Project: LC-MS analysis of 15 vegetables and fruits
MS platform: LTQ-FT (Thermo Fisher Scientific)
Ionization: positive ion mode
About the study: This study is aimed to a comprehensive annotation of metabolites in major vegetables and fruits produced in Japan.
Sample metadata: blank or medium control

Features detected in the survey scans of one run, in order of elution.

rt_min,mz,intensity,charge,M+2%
92.15,324.207,6.8e3,-,-
92.15,690.398,6.7e3,-,-
92.15,426.288,4.6e3,-,-
92.15,281.247,3.9e3,-,-
92.15,458.278,3.2e3,-,-
92.19,649.806,7.5e3,-,-
92.19,480.297,6.1e3,-,-
92.19,849.744,3.7e3,-,-
92.19,655.552,3.5e3,-,-
92.23,1380.807,5.2e3,-,-
92.23,409.143,4.0e3,-,-
92.23,920.560,3.5e3,-,-
92.27,371.101,4.2e3,-,-
92.30,526.047,7.9e3,-,-
92.30,613.717,7.5e3,-,-
92.30,649.818,7.2e3,-,-
92.30,297.242,6.5e3,-,-
92.30,1104.668,4.1e3,-,-
92.30,409.149,4.1e3,-,-
92.42,480.319,5.3e3,-,-
92.42,339.345,5.1e3,-,-
92.42,329.287,4.7e3,-,-
92.45,649.836,7.2e3,-,-
92.45,552.361,6.6e3,-,-
92.45,354.319,5.3e3,-,-
92.45,380.944,3.6e3,-,-
92.45,281.247,3.5e3,-,-
92.49,505.222,6.5e3,1,-
92.53,297.242,6.9e3,-,-
92.53,552.338,5.8e3,-,-
92.53,526.036,5.7e3,-,-
92.53,793.245,4.9e3,-,-
92.53,480.297,4.3e3,-,-
92.53,690.439,3.8e3,-,-
92.57,581.403,4.2e3,-,-
92.64,613.707,7.3e3,-,-
92.68,512.273,3.9e3,-,-
92.68,408.278,3.5e3,-,-
92.72,428.338,5.2e3,-,-
92.72,736.464,4.7e3,-,-
92.72,371.101,3.2e3,-,-
92.75,329.287,5.4e3,-,-
92.75,426.288,4.9e3,-,-
92.75,440.267,4.2e3,-,-
92.79,324.207,7.0e3,-,-
92.79,552.358,5.5e3,-,-
92.79,480.313,5.5e3,-,-
92.79,325.256,4.8e3,-,-
92.83,613.732,7.1e3,-,-
92.83,649.832,7.0e3,-,-
92.83,690.443,6.9e3,-,-
92.83,736.469,4.9e3,-,-
92.83,793.246,4.2e3,-,-
92.83,441.891,3.5e3,-,-
92.83,789.077,3.3e3,-,-
92.83,380.942,3.1e3,-,-
92.87,581.436,7.8e3,-,-
92.87,526.062,7.3e3,-,-
92.87,354.319,5.8e3,-,-
92.87,480.318,5.3e3,-,-
92.87,502.149,3.7e3,-,-
92.87,409.159,3.6e3,-,-
92.94,526.042,8.2e3,-,-
92.94,649.810,7.2e3,-,-
92.94,552.336,6.1e3,-,-
92.94,736.454,5.2e3,-,-
92.94,409.142,4.5e3,-,-
92.94,1104.659,4.1e3,-,-
92.94,502.126,3.7e3,-,-
92.98,440.268,4.5e3,-,-
92.98,325.256,3.5e3,-,-
93.02,502.135,4.5e3,-,-
93.02,789.061,3.6e3,-,-
93.05,649.823,7.8e3,-,-
93.05,552.352,6.8e3,-,-
93.05,690.432,6.8e3,-,-
93.05,480.307,6.3e3,-,-
93.05,502.141,4.1e3,-,-
93.05,409.153,4.1e3,-,-
93.09,428.338,5.5e3,-,-
93.09,300.290,4.9e3,-,-
93.09,441.884,4.4e3,-,-
93.09,512.273,4.0e3,-,-
93.09,445.120,4.0e3,-,-
93.09,346.285,3.7e3,-,-
93.09,380.935,3.5e3,-,-
93.09,849.753,3.3e3,-,-
93.09,281.247,3.2e3,-,-
93.13,297.242,6.0e3,-,-
93.13,581.399,4.5e3,-,-
93.13,480.280,3.7e3,-,-
93.20,249.206,3.9e3,-,-
93.24,613.736,8.0e3,-,-
93.24,649.837,6.8e3,-,-
93.24,480.319,5.3e3,-,-
93.24,409.163,3.4e3,-,-
93.24,789.077,3.3e3,-,-
93.28,359.261,5.7e3,-,-
93.28,354.319,4.9e3,-,-
93.28,380.937,4.4e3,-,-
93.28,1380.832,4.2e3,-,-
93.28,849.764,3.7e3,-,-
93.28,279.232,3.6e3,-,-
93.31,690.446,6.9e3,-,-
93.31,426.288,5.7e3,-,-
93.31,502.151,3.9e3,-,-
93.31,441.894,3.6e3,-,-
93.35,526.057,7.3e3,-,-
93.35,552.358,6.6e3,-,-
93.35,283.263,3.8e3,-,-
93.39,324.207,6.6e3,-,-
93.39,329.287,4.3e3,-,-
93.39,273.091,3.1e3,-,-
93.43,526.042,8.0e3,-,-
93.43,649.814,7.2e3,-,-
93.43,480.300,5.8e3,-,-
93.43,325.255,3.8e3,-,-
93.43,920.556,3.4e3,-,-
93.47,552.343,6.9e3,-,-
93.50,458.278,3.4e3,-,-
93.54,338.337,3.2e3,-,-
93.54,637.541,3.2e3,-,-
93.58,329.287,5.6e3,-,-
93.65,343.266,7.2e3,-,-
93.65,1104.660,4.6e3,-,-
93.65,532.582,4.5e3,-,-
93.65,380.930,4.2e3,-,-
93.65,249.206,4.0e3,-,-
93.69,512.273,4.4e3,-,-
93.73,426.288,6.4e3,-,-
93.73,325.256,4.4e3,-,-
93.73,671.542,4.1e3,-,-
93.73,279.232,3.7e3,-,-
93.76,526.071,6.9e3,-,-
93.76,282.279,4.7e3,-,-
93.80,613.750,7.6e3,-,-
93.80,552.380,6.6e3,-,-
93.80,649.854,6.5e3,-,-
93.80,480.331,6.1e3,-,-
93.80,736.491,4.5e3,-,-
93.80,789.096,3.8e3,-,-
93.80,502.167,3.6e3,-,-
93.80,409.173,3.6e3,-,-
93.80,380.955,3.4e3,-,-
93.84,428.337,6.9e3,-,-
93.84,512.273,4.1e3,-,-
93.84,654.540,4.1e3,-,-
93.84,440.267,4.0e3,-,-
93.84,546.597,3.4e3,-,-
93.84,338.337,3.2e3,-,-
93.88,297.242,7.1e3,-,-
93.88,324.207,5.8e3,-,-
93.91,480.317,6.2e3,-,-
93.91,283.263,4.3e3,-,-
93.95,581.417,8.2e3,-,-
93.95,613.723,7.6e3,-,-
93.95,343.266,6.9e3,-,-
93.95,440.267,4.2e3,-,-
93.99,297.242,6.0e3,-,-
94.02,372.347,4.8e3,-,-
94.02,736.461,4.3e3,-,-
94.02,458.278,3.8e3,-,-
94.06,613.759,5.4e3,-,-
94.06,329.287,5.0e3,-,-
94.06,480.336,4.1e3,-,-
94.06,408.278,3.9e3,-,-
94.06,441.908,3.5e3,-,-
94.06,327.267,3.3e3,-,-
94.10,359.261,5.7e3,-,-
94.14,324.207,6.2e3,1,-
94.14,552.368,6.0e3,-,-
94.18,581.436,7.7e3,-,-
94.18,354.319,5.1e3,-,-
94.18,279.232,3.6e3,-,-
94.22,736.479,5.4e3,-,-
94.22,297.242,4.8e3,-,-
94.22,441.896,3.6e3,-,-
94.22,409.164,3.5e3,-,-
94.22,920.587,3.3e3,-,-
94.26,526.060,6.6e3,-,-
94.26,391.284,3.9e3,-,-
94.26,789.080,3.7e3,-,-
94.29,613.756,8.2e3,-,-
94.29,581.454,8.2e3,-,-
94.29,1104.727,4.3e3,-,-
94.29,409.176,3.7e3,-,-
94.33,282.279,5.7e3,-,-
94.33,512.273,3.9e3,-,-
94.37,409.168,3.4e3,-,-
94.40,526.067,7.1e3,-,-
94.40,325.256,4.3e3,-,-
94.40,526.086,4.0e3,-,-
94.40,502.158,3.7e3,-,-
94.44,426.288,5.6e3,-,-
94.44,249.206,3.6e3,-,-
94.48,649.831,7.1e3,-,-
94.48,654.576,4.7e3,-,-
94.48,354.319,4.6e3,-,-
94.48,778.229,4.4e3,-,-
94.48,198.185,3.6e3,-,-
